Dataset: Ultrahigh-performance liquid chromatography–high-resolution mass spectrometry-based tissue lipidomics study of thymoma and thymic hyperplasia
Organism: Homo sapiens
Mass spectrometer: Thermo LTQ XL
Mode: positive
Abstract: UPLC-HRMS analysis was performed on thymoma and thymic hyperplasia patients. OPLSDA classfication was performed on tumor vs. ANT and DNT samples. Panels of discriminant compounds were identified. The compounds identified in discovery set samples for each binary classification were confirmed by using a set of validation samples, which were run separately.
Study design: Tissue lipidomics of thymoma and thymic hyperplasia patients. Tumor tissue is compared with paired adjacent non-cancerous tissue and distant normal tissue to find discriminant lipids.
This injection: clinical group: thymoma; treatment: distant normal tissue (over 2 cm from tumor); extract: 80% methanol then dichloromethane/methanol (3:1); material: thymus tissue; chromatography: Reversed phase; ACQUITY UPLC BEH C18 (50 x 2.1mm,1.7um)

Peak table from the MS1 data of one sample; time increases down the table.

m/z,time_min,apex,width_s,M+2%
338.334,9.32,1.2e4,21,-
793.567,9.32,1.1e4,16,-
684.176,9.32,1.0e4,11,46
552.534,9.32,9.5e3,13,-
429.503,9.32,7.1e3,16,-
688.216,9.32,5.1e3,7,-
424.301,9.32,4.8e3,12,-
138.091,9.32,4.7e3,68,-
385.361,9.32,4.5e3,15,-
129.102,9.32,4.2e3,11,-
522.596,9.34,2.5e4,12,-
712.233,9.34,1.2e4,10,-
816.573,9.34,1.0e4,34,-
199.962,9.34,9.9e3,7,-
384.326,9.34,7.6e3,31,-
966.387,9.34,6.0e3,11,-
716.548,9.34,5.7e3,14,-
280.264,9.34,4.2e3,22,-
618.482,9.34,4.1e3,14,-
836.615,9.35,3.1e4,15,-
423.306,9.35,1.8e4,23,-
198.095,9.35,1.5e4,7,-
787.642,9.35,1.1e4,37,-
766.573,9.35,6.3e3,11,-
799.851,9.35,6.3e3,24,-
877.547,9.35,5.1e3,12,-
604.506,9.35,4.3e3,11,-
767.687,9.37,3.1e4,30,-
721.644,9.37,1.5e4,20,-
199.965,9.37,1.2e4,26,-
766.535,9.37,1.2e4,12,-
770.572,9.37,9.5e3,20,-
685.228,9.37,6.9e3,11,-
385.340,9.37,5.7e3,17,-
232.050,9.37,4.5e3,15,-
834.597,9.37,4.4e3,20,-
821.623,9.37,4.1e3,22,-
783.573,9.37,4.0e3,19,-
664.457,9.37,4.0e3,10,-
198.093,9.38,1.5e4,12,-
605.522,9.38,6.3e3,11,-
429.368,9.38,6.0e3,13,-
659.543,9.38,4.2e3,12,-
745.618,9.40,3.3e4,14,12
790.669,9.40,1.0e4,22,-
838.557,9.40,4.2e3,6,-
429.375,9.40,4.0e3,29,-
199.966,9.42,9.6e3,8,-
828.504,9.42,7.2e3,19,-
128.070,9.42,4.9e3,53,-
790.612,9.42,4.9e3,8,-
384.365,9.43,8.1e3,10,-
603.511,9.43,6.8e3,15,-
786.676,9.43,5.5e3,12,-
686.230,9.43,4.6e3,12,-
758.622,9.43,4.4e3,10,-
384.369,9.45,7.0e3,42,-
384.330,9.45,6.7e3,19,-
684.178,9.45,4.7e3,9,-
152.071,9.46,1.3e4,21,-
338.328,9.46,8.8e3,9,-
199.962,9.46,8.5e3,9,-
767.538,9.46,5.0e3,15,-
815.561,9.46,4.5e3,17,-
429.386,9.46,4.4e3,25,-
194.060,9.46,4.0e3,8,-
787.583,9.48,6.8e3,7,-
429.395,9.48,6.4e3,9,-
603.500,9.50,5.7e3,19,-
769.692,9.50,5.6e3,19,-
213.005,9.50,5.5e3,30,-
760.608,9.50,5.3e3,8,-
611.190,9.50,4.4e3,11,-
384.336,9.51,1.7e4,58,-
385.360,9.53,4.3e3,16,-
198.092,9.55,1.4e4,18,-
186.149,9.55,4.1e3,38,-
824.614,9.56,7.3e3,17,-
198.094,9.58,1.1e4,5,-
800.613,9.58,1.0e4,18,-
838.631,9.58,6.3e3,22,-
797.651,9.58,4.9e3,10,-
413.381,9.58,4.4e3,31,-
368.425,9.59,6.5e3,27,-
794.567,9.59,5.2e3,8,-
966.343,9.59,4.3e3,15,-
686.570,9.59,4.2e3,14,-
429.417,9.61,7.9e3,26,-
172.064,9.61,4.6e3,55,-
429.487,9.64,4.8e3,17,-
787.586,9.66,5.2e3,7,-
384.325,9.68,6.1e3,7,-
771.635,9.68,5.3e3,8,-
199.966,9.69,6.9e3,8,-
338.329,9.71,1.2e4,8,-
116.107,9.71,5.1e3,39,-
384.376,9.71,4.1e3,10,-
324.217,9.73,4.6e3,74,-
265.144,9.73,4.1e3,107,-
466.497,9.76,7.2e3,10,-
259.966,9.76,5.0e3,64,-
139.058,9.76,4.4e3,15,-
634.539,9.78,2.0e4,17,-
338.332,9.78,7.2e3,12,-
792.576,9.78,6.9e3,10,-
789.623,9.78,4.2e3,8,-
822.646,9.81,5.1e3,8,-
146.081,9.81,4.6e3,34,-
151.035,9.83,1.4e4,9,-
754.574,9.83,8.6e3,13,-
688.204,9.83,7.1e3,16,-
429.375,9.83,4.1e3,21,-
812.541,9.84,6.8e3,26,-
141.113,9.84,5.2e3,11,-
139.050,9.84,4.4e3,89,-
455.420,9.84,4.1e3,50,-
612.555,9.84,4.0e3,16,-
660.556,9.86,1.6e4,14,-
685.220,9.87,6.5e3,11,-
822.635,9.87,5.9e3,18,-
384.374,9.87,4.4e3,6,-
360.362,9.87,4.3e3,50,-
905.597,9.87,4.0e3,16,-
385.341,9.89,5.3e3,12,-
596.596,9.91,5.0e3,16,-
890.610,9.91,4.9e3,9,-
584.524,9.93,1.3e4,19,-
524.539,9.93,5.4e3,12,-
611.188,9.93,4.5e3,13,-
194.118,9.94,5.8e3,23,-
429.375,9.94,5.4e3,10,-
589.479,9.94,5.1e3,23,-
811.616,9.96,6.0e3,10,-
795.570,9.96,5.7e3,19,-
676.526,9.97,8.0e3,18,-
238.095,9.99,5.7e3,43,-
111.055,9.99,4.5e3,26,-
765.642,9.99,4.2e3,20,-
794.568,10.01,1.3e4,15,-
338.332,10.02,1.1e4,5,-
429.419,10.02,9.0e3,49,-
384.381,10.02,4.6e3,36,-
384.356,10.04,2.9e4,49,-
384.338,10.04,2.5e4,22,-
428.336,10.04,9.4e3,11,-
776.572,10.04,4.7e3,7,-
770.570,10.06,3.9e4,13,-
199.956,10.06,6.3e3,11,-
445.399,10.06,5.9e3,22,-
753.595,10.07,6.0e3,13,-
384.311,10.07,4.0e3,27,-
404.313,10.07,4.0e3,26,-
790.670,10.09,7.9e3,18,-
868.529,10.09,4.9e3,15,-
223.149,10.09,4.3e3,8,-
572.441,10.11,1.3e4,21,-
384.365,10.11,7.8e3,7,-
820.532,10.11,4.2e3,6,-
199.959,10.12,7.8e3,27,-
429.494,10.12,5.3e3,29,-
180.081,10.12,4.7e3,28,-
836.510,10.12,4.1e3,12,-
800.615,10.14,3.0e4,18,11
384.360,10.14,2.4e4,36,-
752.593,10.14,1.6e4,13,-
774.539,10.14,1.5e4,14,-
752.526,10.14,1.0e4,12,-
753.538,10.14,6.4e3,8,-
190.106,10.14,4.6e3,50,-
786.632,10.14,4.3e3,18,-
550.555,10.16,2.3e4,13,-
769.692,10.16,4.3e3,26,-
198.088,10.17,1.1e4,5,-
724.525,10.17,9.1e3,17,-
408.336,10.17,4.2e3,23,-
838.631,10.19,5.1e4,16,15
160.181,10.19,1.1e4,36,-
780.580,10.19,6.6e3,14,-
687.206,10.19,5.9e3,19,-
429.501,10.19,5.8e3,21,-
799.833,10.19,5.2e3,38,-
429.386,10.19,5.0e3,15,-
161.108,10.19,4.2e3,19,-
273.494,10.20,5.3e3,21,-
432.237,10.20,5.0e3,60,-
732.553,10.22,6.1e3,10,-
199.963,10.22,5.6e3,10,-
429.368,10.24,6.3e3,20,-
429.391,10.25,9.8e3,27,-
145.017,10.25,4.6e3,11,-
429.375,10.27,5.6e3,21,-
286.238,10.27,4.0e3,29,-
384.325,10.29,9.2e3,21,-
384.372,10.29,8.8e3,4,-
384.319,10.29,5.5e3,21,-
384.376,10.30,4.7e3,10,-
471.414,10.30,4.2e3,30,-
339.332,10.34,6.1e3,7,-
453.387,10.34,4.3e3,40,-
384.372,10.35,7.2e3,31,-
